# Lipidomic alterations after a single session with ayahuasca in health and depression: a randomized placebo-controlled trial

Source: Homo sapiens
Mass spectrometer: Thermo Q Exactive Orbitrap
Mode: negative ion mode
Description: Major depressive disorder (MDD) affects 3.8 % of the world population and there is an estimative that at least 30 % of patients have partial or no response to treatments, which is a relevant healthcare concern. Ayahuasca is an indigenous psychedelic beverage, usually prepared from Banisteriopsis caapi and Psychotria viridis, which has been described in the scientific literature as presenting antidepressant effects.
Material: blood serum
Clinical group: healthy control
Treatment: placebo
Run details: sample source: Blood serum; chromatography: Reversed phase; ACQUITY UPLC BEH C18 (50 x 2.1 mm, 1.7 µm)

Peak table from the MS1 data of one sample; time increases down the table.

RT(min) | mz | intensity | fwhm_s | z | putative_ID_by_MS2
0.10 | 124.9914 | 6.5e6 | 13 | - | C2H6O4S [M-H]-
0.17 | 348.9026 | 1.0e6 | 8 | 1 |
0.17 | 252.9148 | 6.5e5 | 5 | - |
0.17 | 426.8795 | 6.0e5 | 6 | 1 |
0.18 | 133.0142 | 7.1e5 | 12 | - | C4H5O5-
0.20 | 147.0299 | 5.9e5 | 22 | - | C5H7O5-
0.26 | 141.0169 | 3.5e6 | 7 | - |
0.29 | 124.9914 | 4.1e6 | 10 | - | C2H6O4S [M-H]-
0.30 | 194.9058 | 1.7e6 | 16 | - |
0.30 | 272.8834 | 5.1e5 | 19 | - |
0.33 | 442.8665 | 1.9e6 | 21 | - |
0.36 | 520.8438 | 5.1e5 | 20 | - |
0.37 | 346.8786 | 2.2e6 | 22 | - |
0.39 | 424.8561 | 6.0e5 | 21 | 1 |
0.42 | 348.8755 | 9.7e5 | 22 | 1 |
0.42 | 412.8739 | 9.1e5 | 20 | 1 |
0.43 | 235.9535 | 2.9e6 | 23 | - |
0.45 | 315.9274 | 8.9e5 | 18 | - |
0.47 | 313.9309 | 7.3e6 | 18 | - |
0.47 | 391.9083 | 2.6e6 | 14 | 1 |
0.47 | 314.9295 | 1.3e6 | 24 | - |
0.47 | 469.8854 | 8.2e5 | 12 | - |
0.47 | 295.9202 | 5.5e5 | 18 | - |
0.52 | 137.0275 | 5.3e5 | 118 | - |
0.55 | 373.8975 | 7.1e5 | 15 | - |
0.56 | 355.9778 | 6.8e5 | 15 | - |
0.57 | 374.8946 | 6.3e5 | 26 | - |
0.61 | 380.0325 | 7.7e5 | 16 | 1 |
0.62 | 468.2816 | 1.6e6 | 10 | 1 |
0.70 | 146.9659 | 1.1e7 | 7 | - |
0.70 | 167.9317 | 2.2e6 | 8 | - |
0.70 | 169.9288 | 6.8e5 | 8 | - |
0.71 | 119.9470 | 9.4e5 | 9 | - |
0.72 | 442.8666 | 6.1e5 | 3 | - |
0.72 | 270.8984 | 5.8e5 | 7 | - |
0.74 | 195.9998 | 9.4e5 | 4 | - |
0.75 | 209.9341 | 3.2e6 | 4 | 1 |
0.75 | 196.9961 | 2.0e6 | 4 | - |
0.75 | 126.9050 | 1.2e6 | 4 | - |
0.75 | 212.0022 | 6.8e5 | 5 | - |
0.75 | 172.9913 | 4.7e5 | 4 | - |
0.76 | 187.0070 | 1.8e7 | 4 | 1 | C7H7O4S-
0.76 | 167.0208 | 1.1e7 | 4 | 1 |
0.76 | 139.0070 | 3.7e6 | 4 | - | C3H7O4S-
0.76 | 134.8947 | 2.5e6 | 4 | - |
0.76 | 441.2627 | 2.1e6 | 5 | 1 |
0.76 | 132.8678 | 1.2e6 | 4 | - |
0.76 | 280.9739 | 1.0e6 | 6 | - |
0.76 | 154.9187 | 1.0e6 | 4 | - |
0.76 | 136.8916 | 6.7e5 | 4 | - |
0.76 | 130.9572 | 6.1e5 | 4 | - |
0.76 | 203.0020 | 5.9e5 | 4 | - |
0.76 | 234.8592 | 4.9e5 | 4 | - |
0.77 | 208.9346 | 3.4e7 | 5 | - |
0.77 | 210.9315 | 1.4e7 | 4 | - |
0.77 | 353.0136 | 2.1e6 | 6 | 1 |
0.77 | 250.9815 | 1.9e6 | 6 | - |
0.77 | 116.9725 | 1.5e6 | 6 | - |
0.77 | 213.0224 | 1.2e6 | 4 | 1 |
0.77 | 367.1584 | 9.9e5 | 4 | 1 |
0.77 | 212.9283 | 8.5e5 | 4 | - |
0.77 | 134.8651 | 7.9e5 | 4 | - |
0.77 | 245.0488 | 7.7e5 | 4 | - |
0.77 | 252.9787 | 7.4e5 | 7 | - |
0.77 | 178.9631 | 5.3e5 | 7 | - |
0.77 | 118.9695 | 5.2e5 | 6 | - |
0.77 | 282.9710 | 5.1e5 | 6 | - |
0.78 | 286.9120 | 1.5e7 | 6 | - |
0.78 | 288.9090 | 6.4e6 | 4 | - |
0.78 | 364.8891 | 3.0e6 | 3 | 1 |
0.78 | 287.9115 | 2.1e6 | 3 | - |
0.78 | 268.9015 | 1.3e6 | 7 | - |
0.78 | 127.0013 | 1.3e6 | 9 | - |
0.78 | 370.8686 | 7.6e5 | 4 | - |
0.78 | 200.9451 | 7.4e5 | 7 | - |
0.78 | 289.9084 | 6.8e5 | 7 | - |
0.78 | 128.0353 | 6.1e5 | 4 | - |
0.78 | 442.8666 | 6.0e5 | 3 | 1 |
0.80 | 328.9589 | 7.6e5 | 4 | 1 |
0.80 | 348.8755 | 4.9e5 | 4 | - |
0.80 | 141.0114 | 4.7e5 | 7 | - |
0.81 | 142.0201 | 2.8e6 | 5 | - |
0.81 | 119.9470 | 1.8e6 | 2 | - |
0.81 | 121.9441 | 6.4e5 | 8 | - |
0.83 | 127.0013 | 1.9e6 | 4 | - |
0.88 | 293.1759 | 3.9e6 | 5 | 1 |
0.94 | 215.0328 | 1.2e7 | 4 | 1 |
0.94 | 142.0201 | 3.2e6 | 30 | - |
0.94 | 242.0517 | 2.8e6 | 4 | 1 |
0.94 | 141.0112 | 4.9e5 | 12 | - |
0.96 | 179.0561 | 2.5e6 | 4 | 1 |
0.96 | 143.1076 | 1.9e6 | 6 | - | C8H15O2-
0.96 | 161.0455 | 5.7e5 | 5 | - |
0.99 | 387.0261 | 5.7e5 | 30 | - |
0.99 | 141.0116 | 4.8e5 | 21 | - |
1.03 | 435.2023 | 5.5e5 | 5 | 1 |
1.05 | 127.0013 | 1.9e6 | 13 | - |
1.08 | 311.1686 | 1.1e6 | 9 | 1 |
1.12 | 203.0826 | 6.4e5 | 7 | 1 |
1.15 | 130.0873 | 1.2e6 | 9 | 1 |
1.17 | 164.0717 | 4.8e5 | 9 | - | C9H10NO2-
1.19 | 127.0013 | 1.7e6 | 9 | - |
1.20 | 325.1841 | 1.4e6 | 7 | 1 |
1.20 | 219.1058 | 5.0e5 | 5 | - |
1.23 | 179.0713 | 2.3e6 | 5 | 1 |
1.24 | 445.1866 | 5.1e5 | 4 | 1 |
1.25 | 145.0618 | 5.3e5 | 12 | - | C5H9N2O3-
1.31 | 127.0013 | 1.6e6 | 8 | - |
1.36 | 339.1997 | 8.6e5 | 10 | 1 |
1.40 | 473.2179 | 1.2e6 | 6 | 1 |
1.41 | 156.9907 | 4.7e6 | 21 | 1 |
1.49 | 127.0013 | 1.5e6 | 27 | - |
1.55 | 448.1742 | 3.7e6 | 4 | 1 |
1.55 | 445.1995 | 2.1e6 | 5 | 1 |
1.55 | 421.1551 | 2.0e6 | 4 | 1 |
1.57 | 233.1033 | 1.4e6 | 5 | 1 |
1.59 | 293.1246 | 5.7e5 | 5 | - |
1.63 | 142.0201 | 2.2e6 | 19 | - |
1.75 | 391.9082 | 6.1e5 | 44 | - |
1.82 | 292.8915 | 1.6e6 | 67 | - |
1.82 | 468.2815 | 1.0e6 | 54 | 1 |
1.83 | 313.9309 | 1.7e6 | 50 | - |
1.83 | 374.8944 | 7.4e5 | 155 | - |
1.83 | 292.9459 | 5.0e5 | 65 | - |
1.84 | 310.9020 | 1.6e6 | 67 | - |
1.91 | 336.9640 | 9.2e5 | 7 | 1 |
1.91 | 358.9459 | 9.0e5 | 6 | 1 |
1.91 | 116.9725 | 7.8e5 | 7 | - |
1.91 | 381.0091 | 6.2e5 | 7 | - |
1.91 | 143.9913 | 5.4e5 | 6 | - |
1.92 | 141.0169 | 1.5e8 | 7 | 1 |
1.92 | 305.0230 | 1.1e7 | 4 | 1 |
1.92 | 223.0199 | 1.1e7 | 6 | 1 |
1.92 | 387.0260 | 5.3e6 | 4 | 1 |
1.92 | 127.0013 | 4.4e6 | 5 | 1 |
1.92 | 254.9610 | 2.6e6 | 81 | - |
1.92 | 469.0290 | 1.6e6 | 4 | 1 |
1.92 | 396.9306 | 9.2e5 | 8 | 1 |
1.92 | 291.0075 | 7.7e5 | 6 | - |
1.92 | 276.9429 | 6.8e5 | 7 | - |
1.92 | 373.0104 | 6.3e5 | 4 | - |
1.92 | 418.9127 | 5.6e5 | 6 | 1 |
1.92 | 209.0043 | 5.5e5 | 6 | - |
1.92 | 418.9671 | 5.1e5 | 6 | 1 |
1.92 | 551.0321 | 5.0e5 | 4 | - |
1.93 | 336.9096 | 5.3e5 | 7 | - |
1.95 | 414.8870 | 4.8e5 | 39 | - |
1.97 | 146.9659 | 2.6e7 | 277 | - |
1.99 | 127.0013 | 2.8e6 | 30 | - |
2.12 | 142.0202 | 2.0e6 | 70 | - |
2.12 | 314.9282 | 1.2e6 | 230 | - |
2.16 | 227.2016 | 2.3e6 | 7 | 1 | C14H27O2-
2.28 | 143.1076 | 1.6e6 | 98 | - | C8H15O2-
2.44 | 253.2173 | 1.1e6 | 7 | 1 |
2.46 | 127.0013 | 1.2e6 | 14 | - |
2.62 | 303.2328 | 1.1e6 | 7 | 1 |
2.67 | 292.9459 | 6.1e5 | 139 | - |
2.76 | 205.1597 | 6.1e5 | 6 | 1 |
2.93 | 279.2329 | 5.7e6 | 7 | 1 |
2.98 | 370.8686 | 8.5e5 | 140 | - |
3.03 | 234.9214 | 6.2e5 | 166 | - |
3.04 | 292.8915 | 1.9e6 | 160 | - |
3.07 | 310.9020 | 2.1e6 | 155 | - |
3.08 | 232.9245 | 6.3e6 | 170 | - |
3.10 | 119.9470 | 1.2e6 | 186 | - |
3.10 | 233.9241 | 8.6e5 | 172 | - |
3.15 | 301.1659 | 5.3e6 | 6 | 1 |
3.15 | 361.1871 | 4.8e6 | 6 | 1 |
3.24 | 169.9288 | 1.3e6 | 266 | - |
3.29 | 209.9690 | 6.9e5 | 207 | - |
3.34 | 456.9953 | 9.0e5 | 40 | - |
3.37 | 352.9290 | 5.8e5 | 93 | - |
3.41 | 313.9309 | 2.8e6 | 179 | - |
3.43 | 219.0069 | 8.4e5 | 66 | 1 |
3.43 | 364.8890 | 7.2e5 | 161 | - |
3.45 | 391.9081 | 1.0e6 | 140 | - |
3.46 | 201.0255 | 2.5e7 | 29 | 1 |
3.47 | 286.9120 | 2.2e6 | 204 | - |
3.47 | 359.0147 | 2.2e6 | 18 | 1 |
3.47 | 254.9486 | 2.1e6 | 29 | - |
3.48 | 236.9921 | 4.1e6 | 29 | - |
3.48 | 283.0286 | 2.2e6 | 29 | - |
3.48 | 187.0098 | 9.7e5 | 27 | 1 |
3.48 | 270.9260 | 6.5e5 | 57 | - |
3.48 | 237.9923 | 6.2e5 | 23 | - |
3.48 | 216.9920 | 5.5e5 | 79 | - |
3.48 | 300.0094 | 5.4e5 | 270 | 1 |
3.50 | 374.9920 | 3.0e6 | 37 | - |
3.50 | 220.9958 | 1.6e6 | 82 | - |
3.50 | 394.9813 | 5.2e5 | 17 | - |
3.50 | 218.9991 | 5.0e5 | 51 | - |
3.51 | 217.0389 | 7.1e5 | 41 | 1 |
3.51 | 238.9895 | 6.6e5 | 26 | - |
3.52 | 288.9090 | 1.0e6 | 188 | - |
3.52 | 210.9317 | 8.4e5 | 353 | - |
3.53 | 235.9535 | 1.2e6 | 206 | - |
3.54 | 208.9346 | 2.1e6 | 361 | - |
3.81 | 361.2596 | 1.2e6 | 7 | 1 | C19H37O6-
3.90 | 337.2359 | 5.5e5 | 8 | 1 |
3.91 | 255.2329 | 1.7e7 | 8 | 1 |
